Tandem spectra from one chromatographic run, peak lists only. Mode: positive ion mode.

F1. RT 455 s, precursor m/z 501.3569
95.0892; 62 / 97.0666; 71 / 135.0852; 60 / 142.0901; 60 / 165.0953; 235 / 175.1457; 73 / 195.0052; 70 / 202.0186; 96 / 337.2249; 78 / 337.2766; 860 / 338.2823; 280 / 419.2125; 52 / 459.2590; 91 / 482.3683; 60 / 498.3746; 59 / 498.8009; 52 / 499.3500; 399 / 499.3871; 1000

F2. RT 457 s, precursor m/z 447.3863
109.1056; 54 / 149.0983; 1000 / 149.1337; 52 / 150.1018; 139 / 151.0776; 182 / 159.0828; 53 / 161.1363; 76 / 165.0989; 61 / 174.0990; 45 / 175.1134; 134 / 189.1312; 877 / 190.1348; 89 / 191.1066; 45 / 203.1449; 104 / 411.3605; 69 / 445.2661; 44

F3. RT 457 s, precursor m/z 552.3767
137.0574; 48 / 151.0785; 1000 / 152.0805; 86 / 165.0943; 96 / 177.0963; 183 / 178.0974; 58 / 191.1094; 423 / 192.1124; 47 / 203.1072; 70 / 205.1242; 167 / 219.1436; 48 / 413.3509; 168 / 414.3419; 81

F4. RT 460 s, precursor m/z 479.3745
149.0993; 46 / 164.0882; 70 / 165.0935; 1000 / 166.0975; 111 / 205.1260; 107 / 339.2941; 43

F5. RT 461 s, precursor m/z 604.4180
115.0887; 62 / 156.0500; 1000 / 157.0546; 115 / 173.0754; 217 / 174.0784; 68 / 184.0437; 771 / 185.0453; 92 / 201.0729; 416 / 229.1272; 73 / 229.1581; 797 / 230.0432; 138 / 230.1606; 256 / 269.1351; 101 / 270.1381; 62 / 315.1383; 170 / 332.1693; 281 / 347.1430; 81 / 604.4188; 90

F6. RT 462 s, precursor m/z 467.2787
149.0981; 1000 / 150.1024; 133 / 155.0117; 123 / 174.1077; 47 / 175.1149; 130 / 189.1302; 791 / 190.1348; 130 / 203.1471; 156 / 296.2963; 49 / 313.2783; 101 / 327.2946; 223 / 411.3666; 44

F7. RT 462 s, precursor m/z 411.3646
109.1045; 55 / 121.0685; 50 / 145.1044; 75 / 147.1183; 45 / 149.0988; 825 / 150.1019; 100 / 157.1034; 82 / 161.1326; 50 / 174.1054; 105 / 175.1153; 260 / 188.1190; 46 / 189.1305; 1000 / 190.1339; 223 / 203.1450; 256 / 204.1503; 49 / 213.1612; 46 / 231.1803; 45 / 269.1966; 59

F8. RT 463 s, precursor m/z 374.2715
107.0514; 51 / 123.0460; 1000 / 124.0497; 88 / 145.0667; 40 / 149.0648; 108 / 163.0776; 138 / 301.1848; 81 / 374.2754; 200

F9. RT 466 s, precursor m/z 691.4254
119.0880; 49 / 123.0447; 43 / 189.1695; 61 / 217.1580; 72 / 257.1550; 1000 / 258.1583; 100 / 275.1633; 52 / 357.2108; 608 / 358.2112; 154

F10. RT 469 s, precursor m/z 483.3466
104.1090; 466 / 105.1065; 84 / 109.1025; 81 / 116.0721; 102 / 125.0024; 352 / 155.0121; 115 / 165.0930; 184 / 181.0310; 152 / 184.0770; 736 / 240.1048; 94 / 241.1094; 105 / 313.2813; 540 / 314.2860; 85 / 408.3511; 80 / 443.2622; 103 / 480.3478; 185 / 481.3581; 110 / 483.3493; 1000

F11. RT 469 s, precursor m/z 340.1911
95.0418; 49 / 103.0561; 512 / 107.0874; 79 / 112.0776; 737 / 122.0968; 51 / 131.0512; 1000 / 132.0547; 164 / 134.1011; 64 / 135.0446; 126 / 137.0809; 48 / 138.0941; 227 / 161.0621; 378 / 164.1095; 440 / 179.0965; 53 / 179.1355; 119 / 195.1091; 53 / 282.1484; 48 / 340.1926; 247

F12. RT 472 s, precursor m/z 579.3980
162.0576; 121 / 177.0916; 42 / 181.0891; 45 / 202.0108; 42 / 209.0771; 76 / 309.1754; 241 / 310.3173; 62 / 327.1898; 1000 / 328.1882; 186 / 329.1905; 54 / 345.1998; 926 / 346.1991; 149 / 350.2073; 67 / 420.2292; 41 / 514.2891; 57 / 531.3071; 45 / 532.2924; 44 / 579.3936; 168

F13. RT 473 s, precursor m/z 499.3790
133.1064; 28 / 151.0786; 37 / 165.0939; 55 / 166.0955; 35 / 219.1376; 31 / 325.2676; 29 / 337.2773; 245 / 338.2816; 74 / 345.1971; 40 / 385.3093; 70 / 415.3254; 97 / 416.3247; 38 / 440.3271; 29 / 469.3730; 133 / 470.3749; 64 / 481.2810; 29 / 497.3290; 71 / 499.3848; 1000

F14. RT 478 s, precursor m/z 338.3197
268.3025; 1000 / 269.3057; 144 / 338.3201; 338

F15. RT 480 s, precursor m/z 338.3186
268.3036; 1000 / 269.3067; 210 / 338.3216; 343

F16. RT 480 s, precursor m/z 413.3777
84.0816; 91 / 95.0868; 87 / 109.0992; 85 / 123.0844; 91 / 133.1025; 114 / 149.0992; 611 / 150.1002; 133 / 161.1349; 117 / 173.0978; 105 / 173.1381; 98 / 174.1069; 165 / 175.1155; 440 / 187.1124; 119 / 189.1291; 1000 / 190.1353; 182 / 203.1441; 164 / 215.1783; 91 / 397.3201; 90

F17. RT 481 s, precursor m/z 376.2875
107.0509; 94 / 123.0461; 1000 / 147.0804; 55 / 149.0619; 107 / 163.0786; 127 / 303.1977; 78 / 376.2924; 171

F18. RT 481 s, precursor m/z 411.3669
113.0016; 72 / 145.0662; 46 / 147.1163; 59 / 149.0986; 754 / 150.1050; 76 / 169.0250; 89 / 174.1058; 191 / 175.1143; 457 / 175.1494; 49 / 188.1255; 79 / 189.1309; 1000 / 190.1340; 163 / 203.1204; 47 / 203.1454; 218 / 215.1467; 63 / 227.1442; 50 / 299.2690; 54 / 411.3658; 44

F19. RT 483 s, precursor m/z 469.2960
98.9855; 452 / 109.1023; 53 / 119.0913; 66 / 135.1177; 62 / 149.0980; 161 / 150.1036; 98 / 155.0127; 1000 / 163.1497; 62 / 173.0251; 85 / 175.1503; 119 / 187.1514; 85 / 189.1300; 151 / 189.1642; 87 / 190.1333; 55 / 201.1612; 72 / 204.1470; 58 / 205.1620; 100 / 215.1837; 67

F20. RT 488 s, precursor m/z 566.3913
165.0929; 1000 / 166.0960; 113 / 177.0935; 47 / 191.1081; 44 / 205.1253; 78 / 427.3626; 113 / 428.3651; 42

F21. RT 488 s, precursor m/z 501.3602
113.0651; 13 / 137.0593; 14 / 149.1318; 12 / 277.1419; 13 / 279.1564; 15 / 335.2564; 16 / 337.2630; 14 / 353.0770; 13 / 415.3253; 16 / 431.2512; 14 / 457.2640; 16 / 469.3596; 22 / 481.3228; 15 / 498.3693; 28 / 499.3845; 222 / 501.3614; 1000

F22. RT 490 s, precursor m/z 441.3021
105.0718; 94 / 109.1046; 86 / 119.0854; 101 / 137.0621; 116 / 149.0978; 567 / 159.1189; 194 / 161.1370; 109 / 165.0938; 162 / 173.1311; 142 / 175.1515; 124 / 187.1509; 141 / 189.1662; 84 / 199.1528; 118 / 201.1651; 100 / 213.1661; 104 / 367.3062; 136 / 439.3547; 134 / 441.3018; 1000

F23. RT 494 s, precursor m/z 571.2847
112.0772; 386 / 135.0455; 149 / 166.0873; 147 / 192.1041; 590 / 201.0570; 464 / 225.0564; 261 / 251.0705; 151 / 255.0691; 203 / 310.1476; 522 / 319.0999; 166 / 336.1642; 356 / 338.1422; 402 / 345.1170; 217 / 373.1108; 507 / 401.1068; 256 / 458.2017; 245 / 486.1987; 1000 / 487.2001; 317

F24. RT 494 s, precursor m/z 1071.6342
155.0733; 56 / 499.3403; 94 / 499.3808; 75 / 501.3607; 879 / 502.3667; 189 / 503.3654; 43 / 593.2704; 1000 / 594.2738; 414 / 595.2731; 61

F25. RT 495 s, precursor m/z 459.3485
149.0977; 1000 / 150.1017; 101 / 165.0933; 255 / 177.0937; 42 / 189.0884; 50 / 191.1100; 53 / 457.3340; 99

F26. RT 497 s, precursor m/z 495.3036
129.9729; 364 / 131.9880; 363 / 134.9773; 134 / 142.0118; 246 / 149.0968; 360 / 151.9792; 134 / 155.0149; 170 / 165.0921; 227 / 184.0755; 307 / 253.0892; 221 / 255.1053; 327 / 271.1056; 147 / 273.1143; 299 / 291.1299; 1000 / 292.1316; 190 / 309.1403; 412 / 314.1472; 130 / 455.3239; 237

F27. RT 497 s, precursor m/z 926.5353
171.1151; 331 / 211.1458; 139 / 274.0878; 163 / 313.1884; 116 / 343.1469; 314 / 359.2317; 128 / 371.1429; 1000 / 372.1451; 214 / 455.3162; 131 / 456.2329; 264 / 483.3049; 156 / 484.2282; 934 / 485.2304; 391 / 486.2324; 151 / 597.3143; 607 / 598.3138; 240 / 668.3480; 406 / 739.3916; 199

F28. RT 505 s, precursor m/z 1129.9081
149.1337; 55 / 195.1385; 59 / 209.1555; 54 / 249.1886; 52 / 323.2772; 136 / 341.2878; 222 / 342.2916; 69 / 359.2979; 1000 / 360.3034; 214

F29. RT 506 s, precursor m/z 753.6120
121.1029; 70 / 135.1176; 85 / 149.1350; 135 / 163.1509; 92 / 177.1665; 75 / 181.1243; 78 / 191.1811; 60 / 195.1398; 186 / 203.1818; 61 / 209.1551; 92 / 245.2293; 86 / 249.1865; 127 / 263.2024; 73 / 323.2750; 186 / 341.2871; 277 / 342.2925; 61 / 359.2989; 1000 / 360.3003; 257

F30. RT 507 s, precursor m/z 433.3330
133.1024; 78 / 139.0761; 66 / 145.1026; 128 / 147.1195; 201 / 159.1183; 139 / 161.1332; 172 / 173.1364; 127 / 199.1498; 78 / 251.1865; 82 / 253.1992; 110 / 255.2143; 1000 / 256.2163; 204 / 269.1942; 74 / 271.2065; 112 / 273.2241; 684 / 274.2266; 219 / 289.2200; 84 / 415.3264; 86

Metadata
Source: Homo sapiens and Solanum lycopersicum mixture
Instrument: maXis
Sample: extract: 70/30 methanol/water, SPE Oasis HLB; material: mixture of human serum (NIST SRM 1950), human fecal extracts and tomato seedling extract; serum percent: 0
Dataset: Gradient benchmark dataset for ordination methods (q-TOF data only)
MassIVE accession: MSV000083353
